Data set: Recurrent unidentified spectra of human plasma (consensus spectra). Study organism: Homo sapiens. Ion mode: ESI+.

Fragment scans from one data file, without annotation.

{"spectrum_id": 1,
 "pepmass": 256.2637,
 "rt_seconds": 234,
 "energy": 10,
 "peakList": [[172.0968, 1], [214.9172, 1], [219.2108, 1], [232.9279, 1], [237.2214, 1], [256.2635, 100]]}

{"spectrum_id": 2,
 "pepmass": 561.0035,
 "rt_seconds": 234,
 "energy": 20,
 "peakList": [[143.0016, 4], [161.0121, 26], [168.9808, 4], [179.0226, 16], [186.9913, 39], [197.0055, 3], [205.0019, 100], [206.0051, 3], [218.9877, 2], [223.0124, 10], [229.0382, 14], [230.9810, 4], [247.0488, 10], [255.0174, 34], [256.0211, 2], [273.0280, 60], [274.0318, 4], [280.9966, 8], [299.0073, 67], [300.0107, 5], [317.0178, 26], [324.9865, 28], [325.9898, 2], [342.9971, 15], [368.9763, 27], [369.9794, 2], [386.9869, 22], [404.9975, 5]]}

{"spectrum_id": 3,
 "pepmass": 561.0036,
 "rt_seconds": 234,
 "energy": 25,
 "peakList": [[143.0015, 7], [161.0121, 39], [168.9808, 5], [179.0226, 15], [186.9913, 58], [205.0019, 100], [206.0051, 3], [223.0125, 10], [229.0382, 9], [230.9811, 7], [247.0487, 4], [255.0175, 17], [273.0280, 15], [280.9968, 5], [299.0073, 19], [317.0178, 4], [324.9866, 12], [342.9969, 4], [368.9762, 5]]}

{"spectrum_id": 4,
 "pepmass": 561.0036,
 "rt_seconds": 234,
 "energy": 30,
 "peakList": [[143.0016, 8], [161.0121, 41], [168.9808, 5], [179.0226, 16], [186.9913, 58], [205.0019, 100], [206.0052, 3], [212.9705, 2], [223.0125, 11], [229.0382, 3], [230.9811, 9], [255.0175, 5], [273.0281, 4], [280.9967, 2], [299.0073, 5], [324.9865, 4]]}

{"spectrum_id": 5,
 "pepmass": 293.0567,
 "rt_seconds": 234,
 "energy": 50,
 "peakList": [[55.0543, 16], [55.9344, 14], [56.9648, 100], [58.0651, 21], [67.0542, 21], [69.0699, 17], [70.0651, 36], [79.0543, 18], [81.0699, 17], [84.9597, 55], [91.0542, 35], [93.0699, 19], [96.0808, 21], [98.0964, 18], [98.9753, 16], [100.0215, 16], [102.9704, 15], [107.0491, 67], [114.0371, 28], [116.9859, 17], [134.9964, 17], [137.0596, 27], [146.9965, 19], [149.9610, 16], [192.9106, 29], [210.9211, 24], [248.0351, 16], [277.1308, 17]]}

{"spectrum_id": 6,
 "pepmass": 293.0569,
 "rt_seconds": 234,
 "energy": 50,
 "peakList": [[55.0533, 11], [55.9335, 11], [56.0485, 12], [56.9640, 100], [62.9809, 19], [70.0641, 11], [74.0593, 14], [81.0690, 13], [84.9589, 77], [86.0593, 22], [91.0534, 14], [93.0690, 11], [98.9746, 13], [102.9696, 25], [107.0485, 17], [114.0542, 15], [116.9851, 17], [120.9802, 15], [130.9323, 13], [132.0649, 27], [134.9958, 17], [146.9959, 15], [148.9428, 14], [164.9151, 12], [176.9379, 19], [182.9257, 15], [192.9103, 42], [210.9208, 28]]}

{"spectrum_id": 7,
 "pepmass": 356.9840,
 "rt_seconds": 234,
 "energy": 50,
 "peakList": [[55.0535, 3], [56.9640, 6], [57.0691, 5], [67.0535, 3], [69.0692, 3], [70.0644, 4], [72.0801, 22], [81.0692, 2], [84.0800, 2], [84.9590, 5], [90.0906, 6], [95.0848, 3], [134.9958, 2], [149.9995, 3], [168.0101, 17], [177.9944, 2], [180.9942, 5], [192.9102, 4], [196.0051, 8], [205.9896, 6], [208.0051, 100], [209.0083, 5], [210.9207, 3], [224.0001, 13], [269.9515, 9], [287.9621, 33], [288.9643, 2], [311.2941, 2]]}

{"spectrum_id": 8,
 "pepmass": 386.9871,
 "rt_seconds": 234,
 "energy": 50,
 "peakList": [[56.9649, 100], [74.9754, 3], [97.0649, 4], [109.0648, 5], [124.9910, 3], [140.9859, 6], [143.0015, 9], [158.9965, 29], [161.0121, 32], [161.9835, 3], [168.9808, 9], [170.9889, 2], [172.9940, 2], [177.0070, 9], [179.0226, 10], [186.9913, 44], [205.0019, 37], [223.0125, 2], [230.9812, 5]]}

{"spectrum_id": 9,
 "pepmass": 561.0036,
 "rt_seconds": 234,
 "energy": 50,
 "peakList": [[56.9649, 51], [110.0713, 2], [124.9910, 4], [143.0016, 14], [158.9965, 10], [161.0121, 67], [168.9807, 10], [177.0070, 3], [179.0226, 25], [186.9913, 79], [187.9946, 3], [205.0019, 100], [206.0053, 3], [223.0125, 11], [230.9812, 5]]}

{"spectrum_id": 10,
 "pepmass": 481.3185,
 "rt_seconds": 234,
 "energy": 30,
 "peakList": [[58.0651, 9], [102.0914, 70], [118.0862, 4], [154.0862, 85], [155.0895, 5], [171.1128, 5], [172.0968, 15], [189.1235, 6], [197.1285, 33], [215.1390, 100], [216.1427, 9], [265.1892, 4], [288.1916, 10], [297.2285, 4], [306.2023, 21], [315.2390, 11], [323.7287, 5], [324.1918, 7], [328.7209, 4], [333.2496, 11], [342.2022, 65], [343.2056, 9], [387.2601, 4], [388.2918, 5], [406.3024, 12], [433.2660, 13], [460.3131, 7], [481.3182, 21]]}

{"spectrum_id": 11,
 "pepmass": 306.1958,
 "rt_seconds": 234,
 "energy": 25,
 "peakList": [[70.0651, 12], [99.0678, 4], [110.0963, 5], [114.0549, 5], [116.0705, 13], [118.0863, 5], [121.0905, 4], [154.0862, 100], [155.0895, 7], [164.9204, 18], [171.1127, 5], [172.0968, 79], [173.1003, 6], [175.0225, 19], [184.1207, 33], [193.1257, 6], [196.1445, 17], [197.1284, 42], [198.1320, 4], [214.1546, 9], [215.1391, 36], [221.1393, 10], [245.1502, 6], [257.8373, 8], [270.1812, 14], [288.1470, 4], [288.1920, 19], [289.1764, 4]]}

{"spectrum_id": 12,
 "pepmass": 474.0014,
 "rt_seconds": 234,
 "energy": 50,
 "peakList": [[56.9649, 6], [62.9819, 8], [110.0712, 12], [154.9690, 8], [181.0172, 6], [186.9911, 7], [193.0172, 6], [194.0488, 10], [205.0019, 6], [211.0278, 24], [212.0594, 8], [238.0385, 26], [239.0224, 19], [256.0492, 29], [270.9477, 20], [271.9900, 34], [272.9739, 65], [274.9898, 10], [281.9747, 6], [290.0004, 19], [290.9845, 84], [293.0005, 7], [299.9847, 53], [317.9953, 100], [318.9971, 7], [376.9511, 9], [378.9665, 6], [404.9458, 19]]}

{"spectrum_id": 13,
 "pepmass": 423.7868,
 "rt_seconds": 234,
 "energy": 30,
 "peakList": [[58.0650, 6], [102.0913, 10], [118.0861, 6], [154.0861, 100], [155.0897, 8], [171.1126, 19], [172.0967, 57], [173.1002, 5], [196.1445, 7], [197.1282, 27], [214.1549, 11], [215.1390, 35], [232.1654, 12], [270.1814, 6], [288.1920, 6], [308.2079, 6], [328.7214, 7], [329.7285, 20], [330.2301, 8], [367.2332, 15], [371.2653, 43], [372.2678, 8], [385.2442, 53], [386.2476, 9], [393.2603, 15], [393.7613, 5], [414.7813, 11], [423.7868, 43]]}

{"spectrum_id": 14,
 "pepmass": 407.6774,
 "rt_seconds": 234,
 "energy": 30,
 "peakList": [[70.0286, 39], [84.0805, 10], [88.0391, 9], [110.0712, 38], [127.0500, 12], [129.1020, 33], [130.0649, 18], [132.0806, 10], [145.0605, 11], [156.0765, 9], [159.0915, 92], [160.0949, 7], [175.0711, 11], [188.0704, 100], [189.0738, 9], [205.0969, 38], [216.1130, 7], [221.1284, 5], [231.0836, 10], [231.1239, 38], [234.1447, 11], [244.1085, 8], [253.0933, 8], [262.1187, 16], [283.1406, 6], [310.1153, 12], [328.1250, 9], [350.1636, 16]]}

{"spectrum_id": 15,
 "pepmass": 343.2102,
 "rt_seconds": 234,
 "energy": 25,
 "peakList": [[72.0808, 6], [102.0914, 6], [154.0863, 100], [155.0895, 11], [171.1128, 11], [172.0968, 50], [173.1001, 4], [184.1206, 6], [186.1363, 7], [196.1445, 6], [197.1284, 26], [215.1391, 5], [221.1388, 7], [227.1390, 7], [234.1467, 17], [270.1813, 6], [271.1655, 4], [271.1889, 12], [279.1866, 4], [280.1947, 6], [283.2633, 11], [288.1913, 5], [306.6835, 12], [320.9815, 6], [325.1984, 6], [334.2047, 42], [334.7071, 4], [343.2101, 63]]}

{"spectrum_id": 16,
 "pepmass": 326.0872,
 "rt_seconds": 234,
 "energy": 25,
 "peakList": [[84.9598, 2], [93.0368, 2], [116.9719, 2], [150.0550, 100], [151.0584, 5], [233.9001, 3], [243.8847, 2], [257.9728, 3], [261.8950, 9], [262.8072, 2], [280.8175, 5], [302.8546, 3], [326.0871, 12]]}

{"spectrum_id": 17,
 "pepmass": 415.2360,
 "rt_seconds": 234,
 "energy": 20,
 "peakList": [[110.0709, 4], [120.0802, 3], [158.0922, 1], [175.1186, 3], [187.1070, 3], [191.1319, 1], [215.1020, 1], [240.1589, 3], [271.1539, 4], [299.9845, 1], [317.9957, 1], [357.7219, 19], [358.2235, 5], [381.2781, 1], [415.2355, 100]]}

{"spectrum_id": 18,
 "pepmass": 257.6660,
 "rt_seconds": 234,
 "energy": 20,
 "peakList": [[58.0652, 4], [154.0863, 8], [172.0969, 6], [184.1207, 3], [185.1284, 100], [197.1286, 3], [239.1871, 2]]}

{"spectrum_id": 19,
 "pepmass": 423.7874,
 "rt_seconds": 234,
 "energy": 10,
 "peakList": [[396.9273, 2], [423.7873, 100]]}

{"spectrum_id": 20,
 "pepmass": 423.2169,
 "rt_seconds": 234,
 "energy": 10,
 "peakList": [[217.0817, 1], [279.1589, 1], [315.1795, 1], [316.1491, 1], [391.2839, 1], [392.2870, 1], [423.2160, 100]]}

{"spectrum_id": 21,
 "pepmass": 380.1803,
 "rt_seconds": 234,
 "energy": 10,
 "peakList": [[148.0961, 1], [156.0763, 1], [172.0962, 1], [287.2359, 1], [371.1739, 1], [371.6742, 1], [377.1557, 1], [380.1793, 100]]}

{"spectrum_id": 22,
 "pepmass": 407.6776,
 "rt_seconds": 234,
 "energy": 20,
 "peakList": [[70.0284, 3], [127.0498, 3], [129.1018, 2], [130.0648, 1], [159.0914, 13], [160.0947, 1], [173.0554, 1], [188.0703, 7], [205.0970, 9], [231.1238, 1], [244.1080, 1], [262.1185, 7], [263.1217, 1], [283.1400, 1], [341.1587, 2], [350.1638, 13], [350.6653, 5], [375.6696, 1], [377.1454, 2], [384.6747, 3], [385.1751, 1], [389.6667, 1], [390.1598, 2], [398.6721, 16], [399.1666, 11], [399.6659, 4], [400.1665, 1], [407.6774, 100]]}

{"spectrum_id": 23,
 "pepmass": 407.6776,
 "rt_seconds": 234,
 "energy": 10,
 "peakList": [[398.6728, 1], [407.6774, 100]]}

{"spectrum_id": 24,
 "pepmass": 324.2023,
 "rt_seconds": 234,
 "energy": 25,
 "peakList": [[154.0863, 47], [155.0896, 3], [172.0969, 100], [173.1003, 7], [189.1235, 2], [196.1445, 6], [197.1286, 9], [214.1551, 7], [263.1602, 10], [270.1812, 3], [288.1918, 8], [305.2183, 7], [324.2028, 5]]}

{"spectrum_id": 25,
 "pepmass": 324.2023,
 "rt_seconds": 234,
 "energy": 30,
 "peakList": [[110.0965, 2], [118.0864, 4], [126.0914, 2], [154.0863, 87], [155.0896, 6], [171.1129, 3], [172.0969, 100], [173.1003, 7], [196.1445, 14], [197.1285, 20], [214.1551, 9], [232.1657, 2], [245.1497, 2], [263.1602, 7], [270.1812, 7], [287.2077, 2], [288.1919, 10], [305.2184, 7]]}

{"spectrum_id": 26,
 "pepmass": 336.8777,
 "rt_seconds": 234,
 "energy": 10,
 "peakList": [[172.0969, 5], [230.1443, 5], [263.1604, 1], [336.8780, 100]]}

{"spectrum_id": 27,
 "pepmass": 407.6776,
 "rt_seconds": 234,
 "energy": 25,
 "peakList": [[70.0284, 28], [110.0710, 12], [127.0499, 17], [129.1019, 18], [130.0648, 10], [145.0604, 9], [159.0914, 94], [160.0947, 8], [188.0703, 70], [189.0737, 6], [205.0969, 54], [216.1129, 7], [231.1238, 13], [244.1079, 8], [253.0930, 6], [262.1184, 37], [310.1143, 6], [341.1585, 10], [350.1638, 48], [350.6654, 15], [375.6693, 6], [377.1452, 6], [384.6747, 12], [390.1591, 6], [398.6722, 31], [399.1653, 27], [399.6658, 9], [407.6776, 100]]}

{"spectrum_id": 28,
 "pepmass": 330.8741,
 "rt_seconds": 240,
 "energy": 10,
 "peakList": [[172.0968, 7], [230.1442, 4], [239.2369, 1], [313.2737, 5], [324.8717, 1], [330.8742, 100]]}

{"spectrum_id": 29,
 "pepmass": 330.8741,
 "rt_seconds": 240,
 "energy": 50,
 "peakList": [[55.0543, 3], [82.0652, 10], [99.0679, 3], [100.0758, 5], [110.0601, 8], [110.0965, 13], [118.0863, 10], [126.0913, 9], [136.0757, 3], [143.0815, 2], [153.1023, 4], [154.0862, 100], [155.0895, 7], [172.0968, 15], [197.1284, 32], [198.1320, 3], [227.1391, 2], [270.1811, 5]]}

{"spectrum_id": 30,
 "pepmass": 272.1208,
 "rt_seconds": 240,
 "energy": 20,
 "peakList": [[70.0285, 97], [74.0235, 16], [75.0551, 6], [110.0711, 18], [127.0500, 17], [129.1021, 20], [130.0649, 100], [131.0682, 9], [133.0606, 8], [144.0655, 6], [145.0606, 16], [146.0596, 7], [156.0766, 7], [159.0916, 21], [170.0599, 15], [171.1001, 7], [173.0556, 10], [186.1236, 7], [188.0705, 82], [189.0739, 9], [205.0971, 7], [231.1241, 15], [233.7784, 8], [248.9006, 11], [250.7821, 6], [251.1097, 8], [256.7857, 15], [257.1214, 7]]}

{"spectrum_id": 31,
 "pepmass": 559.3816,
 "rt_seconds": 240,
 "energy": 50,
 "peakList": [[58.0652, 37], [84.0808, 2], [102.0914, 51], [110.0965, 4], [153.1023, 4], [154.0863, 100], [155.0895, 4], [171.1128, 13], [172.0968, 11], [196.1446, 15], [197.1285, 18], [214.1551, 6], [215.1391, 8], [232.1657, 4], [367.2340, 4], [385.2447, 5]]}

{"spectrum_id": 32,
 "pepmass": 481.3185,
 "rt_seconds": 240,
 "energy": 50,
 "peakList": [[58.0652, 10], [102.0914, 36], [110.0600, 2], [110.0965, 5], [118.0863, 4], [126.0913, 3], [153.1022, 3], [154.0862, 100], [155.0895, 7], [171.1127, 3], [172.0968, 15], [196.1445, 7], [197.1284, 24], [198.1320, 2], [214.1550, 2], [215.1390, 12]]}

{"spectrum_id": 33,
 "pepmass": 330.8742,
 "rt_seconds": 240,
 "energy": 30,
 "peakList": [[110.0600, 2], [110.0964, 7], [118.0863, 9], [126.0912, 2], [135.1127, 5], [143.0815, 4], [154.0862, 100], [155.0895, 7], [171.1129, 3], [172.0968, 68], [173.1002, 5], [184.1207, 4], [196.1445, 2], [197.1285, 52], [198.1319, 4], [215.1390, 5], [221.1390, 8], [227.1390, 4], [230.1445, 2], [245.1497, 6], [263.1602, 3], [270.1812, 18], [271.1662, 2], [271.1849, 2], [288.1918, 24], [289.1953, 2], [313.2735, 2], [319.1996, 3]]}

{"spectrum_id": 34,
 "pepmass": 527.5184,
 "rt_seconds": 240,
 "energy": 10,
 "peakList": [[245.0760, 1], [521.5149, 2], [521.8488, 1], [527.5185, 100]]}

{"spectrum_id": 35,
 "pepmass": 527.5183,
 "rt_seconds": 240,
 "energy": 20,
 "peakList": [[74.0591, 2], [88.0384, 4], [181.0600, 5], [189.0862, 3], [199.0705, 5], [207.0969, 6], [217.0812, 46], [218.0847, 4], [245.0762, 51], [246.0798, 4], [316.1133, 5], [384.6664, 6], [385.1683, 2], [407.1136, 6], [458.8215, 2], [483.1720, 4], [483.5067, 3], [487.8327, 4], [488.1661, 4], [493.8356, 4], [494.1699, 2], [515.5113, 8], [515.8451, 8], [516.1770, 2], [521.5149, 20], [521.8483, 14], [522.1823, 6], [527.5183, 100]]}

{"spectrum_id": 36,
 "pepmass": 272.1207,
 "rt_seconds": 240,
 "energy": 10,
 "peakList": [[70.0285, 9], [74.0235, 1], [127.0500, 2], [130.0650, 27], [131.0682, 3], [133.0605, 1], [145.0606, 1], [159.0916, 3], [166.0735, 1], [173.0556, 1], [188.0705, 11], [189.0740, 1], [205.0971, 2], [229.1151, 1], [233.7785, 6], [234.1125, 2], [241.1295, 1], [248.9006, 3], [250.7821, 2], [251.1091, 2], [253.2162, 1], [256.7856, 35], [257.1201, 13], [262.1185, 2], [266.1173, 19], [266.7804, 2], [266.9111, 2], [272.1208, 100]]}

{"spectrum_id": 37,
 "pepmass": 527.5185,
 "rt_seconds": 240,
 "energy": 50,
 "peakList": [[56.0485, 3], [60.0434, 9], [74.0591, 6], [83.0595, 5], [84.0435, 29], [88.0384, 19], [93.0438, 4], [98.0227, 5], [102.0541, 26], [110.0704, 100], [111.0543, 3], [111.0737, 4], [120.0646, 6], [130.0489, 3], [139.0493, 4], [154.0491, 4], [154.0858, 8], [157.0599, 5], [171.0757, 3], [172.0596, 4], [181.0600, 20], [189.0861, 4], [197.1285, 3], [199.0706, 7], [217.0812, 23], [225.0976, 4], [239.1134, 3], [245.0762, 6]]}

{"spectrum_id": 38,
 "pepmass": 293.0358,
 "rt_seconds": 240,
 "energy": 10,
 "peakList": [[213.0787, 11], [293.0359, 100]]}

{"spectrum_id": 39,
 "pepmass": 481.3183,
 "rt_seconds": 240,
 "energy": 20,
 "peakList": [[102.0914, 5], [154.0862, 1], [172.0969, 2], [197.1285, 1], [215.1390, 11], [216.1425, 1], [263.1601, 2], [306.2022, 4], [333.2492, 1], [342.2023, 2], [350.2416, 1], [374.2525, 1], [395.7734, 3], [396.2748, 1], [472.3125, 1], [481.3183, 100]]}

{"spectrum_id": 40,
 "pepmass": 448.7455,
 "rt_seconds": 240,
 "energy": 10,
 "peakList": [[148.0605, 1], [277.1029, 1], [375.2190, 1], [448.7453, 100]]}

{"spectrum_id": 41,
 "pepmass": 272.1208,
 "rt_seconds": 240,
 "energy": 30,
 "peakList": [[70.0289, 100], [74.0238, 23], [75.0555, 4], [76.0394, 5], [84.0809, 18], [88.0394, 8], [95.0857, 4], [100.0394, 6], [110.0714, 63], [127.0503, 11], [129.1023, 36], [130.0652, 85], [131.0685, 7], [132.0809, 8], [144.0655, 7], [145.0608, 14], [146.0600, 10], [154.0863, 4], [156.0768, 12], [159.0917, 27], [170.0601, 26], [173.0557, 7], [176.1183, 5], [186.1238, 5], [188.0707, 63], [189.0741, 6], [231.1240, 35], [253.0934, 8]]}

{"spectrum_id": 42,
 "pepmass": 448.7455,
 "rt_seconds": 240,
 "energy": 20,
 "peakList": [[84.0446, 2], [84.0810, 3], [86.0967, 4], [101.0712, 3], [102.0552, 4], [129.1024, 6], [130.0501, 2], [148.0606, 21], [242.1499, 2], [242.1866, 3], [258.1085, 5], [259.0926, 8], [276.1192, 7], [311.1895, 2], [319.7029, 4], [352.7082, 2], [366.7056, 19], [367.2072, 7], [375.2188, 19], [375.7203, 7], [379.2452, 7], [431.2266, 3], [431.7210, 3], [439.7400, 5], [440.2322, 22], [440.7336, 10], [441.2346, 2], [448.7453, 100]]}

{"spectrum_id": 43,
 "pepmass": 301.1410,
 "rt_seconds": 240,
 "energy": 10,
 "peakList": [[80.9471, 1], [126.0546, 1], [178.2293, 1], [236.8776, 1], [237.9081, 4], [246.8887, 1], [254.8880, 2], [259.8937, 5], [260.8898, 1], [260.9232, 1], [277.8803, 1], [277.9043, 5], [277.9587, 1], [278.8725, 1], [278.9007, 2], [282.9047, 1], [283.1751, 9], [284.1785, 2], [295.8916, 1], [301.1409, 100]]}

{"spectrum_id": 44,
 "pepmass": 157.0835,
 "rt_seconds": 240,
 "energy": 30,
 "peakList": [[53.9393, 12], [55.0544, 9], [56.0497, 9], [56.9650, 100], [69.0700, 9], [70.0653, 33], [72.9373, 19], [74.9377, 27], [82.0653, 6], [84.0445, 8], [84.0809, 35], [84.9598, 7], [90.9478, 14], [92.9483, 18], [97.0077, 19], [98.0602, 7], [100.0758, 25], [110.0601, 6], [110.0714, 18], [112.0758, 14], [112.0996, 7], [112.1122, 9], [114.0663, 7], [115.9642, 20], [125.0025, 14], [130.0652, 7], [133.9744, 12], [157.0835, 22]]}

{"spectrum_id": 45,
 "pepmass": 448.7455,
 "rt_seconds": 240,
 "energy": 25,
 "peakList": [[84.0446, 34], [84.0810, 45], [86.0967, 65], [101.0711, 35], [102.0552, 40], [110.0715, 17], [129.1024, 37], [130.0500, 22], [148.0606, 100], [241.0820, 26], [242.1499, 14], [258.1085, 39], [259.0926, 60], [267.1088, 18], [276.1190, 27], [297.1923, 13], [311.1896, 17], [319.7027, 30], [352.7080, 20], [366.7054, 69], [367.2071, 26], [375.2188, 34], [375.7199, 13], [379.2452, 27], [380.1929, 15], [440.2320, 47], [440.7339, 19], [448.7452, 60]]}

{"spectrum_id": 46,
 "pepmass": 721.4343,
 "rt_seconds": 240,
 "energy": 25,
 "peakList": [[154.0863, 2], [172.0969, 9], [184.0736, 2], [197.1286, 16], [263.1602, 28], [270.1814, 4], [288.1919, 25], [306.2024, 5], [379.2551, 9], [441.2702, 2], [459.2812, 100], [460.2848, 12], [550.3445, 49], [551.3473, 7], [721.4335, 77]]}

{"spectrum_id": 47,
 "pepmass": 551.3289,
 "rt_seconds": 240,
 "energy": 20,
 "peakList": [[215.1389, 33], [246.1336, 3], [289.1757, 11], [306.2024, 25], [337.1967, 19], [386.2285, 88], [387.2317, 9], [533.3194, 2], [551.3287, 100]]}

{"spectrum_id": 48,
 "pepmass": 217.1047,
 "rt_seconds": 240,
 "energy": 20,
 "peakList": [[136.0756, 1], [217.1047, 100]]}

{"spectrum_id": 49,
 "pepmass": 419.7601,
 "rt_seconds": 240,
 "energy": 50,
 "peakList": [[82.0652, 4], [110.0601, 4], [110.0964, 13], [118.0863, 9], [126.0913, 5], [135.1127, 3], [154.0862, 100], [155.0895, 7], [172.0968, 5], [197.1284, 35], [198.1321, 3], [215.1389, 8], [228.1231, 3], [246.1335, 7], [270.1812, 7], [288.1916, 3]]}

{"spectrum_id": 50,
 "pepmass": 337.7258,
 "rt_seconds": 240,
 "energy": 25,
 "peakList": [[58.0652, 3], [102.0914, 17], [154.0862, 11], [171.1128, 5], [171.1309, 3], [172.0968, 8], [197.1285, 3], [215.1390, 6], [256.1837, 13], [265.1890, 100], [266.1917, 3], [315.2391, 2], [319.7154, 2], [328.7206, 7], [329.2223, 2]]}

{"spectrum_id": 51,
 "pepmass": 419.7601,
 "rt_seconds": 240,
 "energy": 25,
 "peakList": [[71.0855, 3], [110.0964, 6], [118.0862, 3], [149.0233, 4], [154.0862, 45], [155.0895, 3], [172.0968, 14], [197.1284, 28], [215.1389, 100], [216.1424, 9], [228.1230, 11], [245.1496, 3], [246.1335, 87], [247.1369, 9], [270.1810, 5], [288.1917, 25], [297.1971, 3], [300.8347, 4], [306.2022, 26], [307.2056, 3], [310.2043, 6], [325.7019, 6], [337.1968, 27], [338.2002, 4], [373.7363, 3], [379.2550, 15], [410.7554, 4], [419.7600, 68]]}
